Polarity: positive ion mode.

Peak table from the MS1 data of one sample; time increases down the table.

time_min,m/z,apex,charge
16.67,805.570,2.4e1,-
16.67,229.147,1.8e1,-
16.67,758.253,1.2e1,-
16.68,634.648,3.2e1,-
16.68,546.497,2.0e1,-
16.68,547.512,1.9e1,-
16.68,215.125,1.9e1,-
16.68,647.650,1.8e1,-
16.68,521.488,1.7e1,-
16.68,553.570,1.6e1,-
16.68,704.720,1.5e1,-
16.69,658.620,2.4e1,-
16.69,561.531,1.8e1,-
16.69,491.445,1.1e1,-
16.70,686.671,2.2e1,-
16.70,619.613,1.9e1,-
16.70,609.638,1.8e1,-
16.71,634.629,4.1e1,-
16.71,568.596,3.0e1,-
16.71,537.523,2.2e1,-
16.71,672.641,1.7e1,-
16.71,584.501,1.5e1,-
16.71,687.663,1.1e1,-
16.72,674.672,2.3e1,-
16.72,158.971,1.6e1,-
16.72,567.598,1.5e1,-
16.72,858.225,1.4e1,-
16.72,185.116,1.3e1,-
16.73,633.615,2.4e1,-
16.73,583.611,2.1e1,-
16.73,541.562,1.8e1,-
16.73,714.703,1.3e1,-
16.73,556.583,1.3e1,-
16.73,226.963,1.2e1,-
16.74,855.224,5.0e1,1
16.74,273.171,3.4e1,-
16.74,592.578,3.4e1,-
16.74,618.606,3.0e1,-
16.74,604.585,3.8e1,-
16.74,578.569,3.7e1,-
16.74,550.539,3.1e1,-
16.74,644.615,2.3e1,-
16.74,217.112,2.1e1,-
16.74,718.752,1.5e1,-
16.75,580.595,4.1e1,-
16.75,590.567,3.7e1,-
16.75,555.575,1.7e1,-
16.76,632.611,2.9e1,-
16.76,591.597,1.4e1,-
16.77,596.625,3.3e1,-
16.77,503.441,1.2e1,-
16.78,566.199,4.6e1,-
16.78,582.610,4.0e1,-
16.78,520.494,1.9e1,-
16.78,215.131,1.8e1,-
16.78,598.506,1.6e1,-
16.78,507.482,1.2e1,-
16.79,393.307,5.6e1,-
16.79,592.584,4.1e1,-
16.79,554.574,3.0e1,1
16.79,580.208,4.1e1,-
16.79,606.605,4.1e1,-
16.79,521.147,4.1e1,-
16.79,603.570,2.0e1,-
16.80,520.149,5.7e1,-
16.80,558.108,3.2e1,-
16.80,607.598,2.6e1,-
16.80,577.560,1.9e1,-
16.80,645.621,1.7e1,-
16.81,620.624,4.2e1,-
16.81,406.335,3.6e1,-
16.81,657.635,1.4e1,-
16.81,536.967,1.3e1,-
16.81,546.131,1.1e1,-
16.82,594.592,5.4e1,-
16.83,560.509,2.1e1,-
16.83,658.652,2.0e1,-
16.83,265.977,1.7e1,-
16.84,688.660,2.4e1,-
16.84,534.512,2.1e1,-
16.84,549.514,1.7e1,-
16.84,505.453,1.5e1,-
16.85,564.559,4.4e1,-
16.85,568.584,3.4e1,-
16.85,660.651,3.2e1,-
16.85,567.573,2.4e1,-
16.85,512.527,1.8e1,-
16.85,228.202,1.8e1,-
16.85,105.957,1.7e1,-
16.85,215.135,2.0e1,-
16.85,112.017,1.1e1,-
16.86,594.605,4.8e1,1
16.86,582.599,3.9e1,-
16.86,644.616,3.3e1,-
16.86,590.569,3.2e1,-
16.86,392.297,2.2e1,-
16.86,689.682,1.3e1,-
16.86,184.995,1.1e1,-
16.87,659.640,1.9e1,-
16.87,112.089,1.7e1,-
16.87,507.469,1.6e1,-
16.87,615.578,1.6e1,-
16.87,504.453,1.2e1,-
16.88,578.562,5.1e1,-
16.88,646.627,4.5e1,-
16.88,146.984,3.2e1,-
16.88,565.547,2.8e1,-
16.88,443.342,1.5e1,-
16.88,518.464,1.3e1,-
16.88,742.718,1.3e1,-
16.88,157.091,1.2e1,-
16.88,259.167,1.0e1,-
16.89,610.620,4.1e1,-
16.89,636.649,3.8e1,-
16.89,546.511,2.2e1,-
16.89,600.570,1.7e1,-
16.89,170.100,1.2e1,-
16.90,552.556,5.1e1,-
16.90,524.527,3.4e1,-
16.90,630.597,2.5e1,-
16.90,510.507,2.4e1,-
16.90,688.678,1.8e1,-
16.90,601.537,1.8e1,-
16.90,692.707,1.7e1,-
16.90,706.712,1.3e1,-
16.90,124.090,1.2e1,-
16.90,682.636,1.2e1,-
16.90,279.162,1.1e1,-
16.90,604.593,4.0e1,-
16.90,158.969,1.4e1,-
16.91,622.640,4.1e1,-
16.91,634.623,3.5e1,-
16.91,273.173,2.9e1,-
16.91,538.539,2.8e1,-
16.91,534.512,2.6e1,-
16.91,593.571,2.5e1,-
16.91,624.657,2.4e1,-
16.91,533.478,2.2e1,-
16.92,620.620,4.1e1,-
16.92,648.644,4.1e1,-
16.92,536.525,3.3e1,-
16.92,621.612,2.4e1,-
16.92,631.593,2.3e1,-
16.92,553.566,2.0e1,-
16.92,519.473,1.9e1,-
16.92,656.613,1.8e1,-
16.92,547.495,1.8e1,-
16.92,301.159,1.6e1,-
16.92,575.533,1.5e1,-
16.93,662.655,3.8e1,-
16.93,537.517,2.0e1,-
16.94,618.599,3.4e1,-
16.94,522.507,3.0e1,-
16.94,644.620,2.6e1,-
16.94,605.586,2.3e1,-
16.94,560.526,2.2e1,-
16.95,566.579,3.9e1,-
16.95,182.190,3.4e1,-
16.95,540.561,2.4e1,-
16.95,672.644,2.0e1,-
16.95,594.598,4.5e1,-
16.95,596.616,3.4e1,-
16.96,251.189,5.5e1,-
16.96,581.589,1.8e1,-
16.96,105.958,1.2e1,-
16.97,620.609,2.9e1,-
16.97,590.565,2.6e1,-
16.97,626.662,1.2e1,-
16.97,587.520,1.1e1,-
16.98,702.223,2.9e1,1
16.98,173.139,2.1e1,-
16.98,285.191,2.0e1,-
16.99,342.190,4.6e1,-
16.99,184.175,2.8e1,-
16.99,221.180,2.7e1,-
16.99,304.318,2.2e1,-
16.99,208.176,1.2e1,-
17.00,431.331,4.6e1,-
17.00,268.271,4.4e1,-
17.00,240.240,3.8e1,-
17.00,198.191,3.5e1,-
17.00,342.814,3.4e1,-
17.00,254.255,3.3e1,-
17.00,375.320,2.9e1,-
17.00,409.330,2.2e1,-
17.00,244.200,1.3e1,-
17.00,199.189,1.3e1,-
17.01,193.163,4.3e1,-
17.01,680.707,3.3e1,-
17.01,390.305,2.5e1,-
17.01,249.179,4.3e1,-
17.01,575.410,1.2e1,-
17.03,598.630,1.6e1,-
17.03,612.541,1.5e1,-
17.03,149.024,1.4e1,-
17.04,645.629,2.4e1,-
17.04,136.026,2.1e1,-
17.05,413.279,4.1e1,-
17.05,582.601,3.8e1,-
17.05,647.633,3.5e1,-
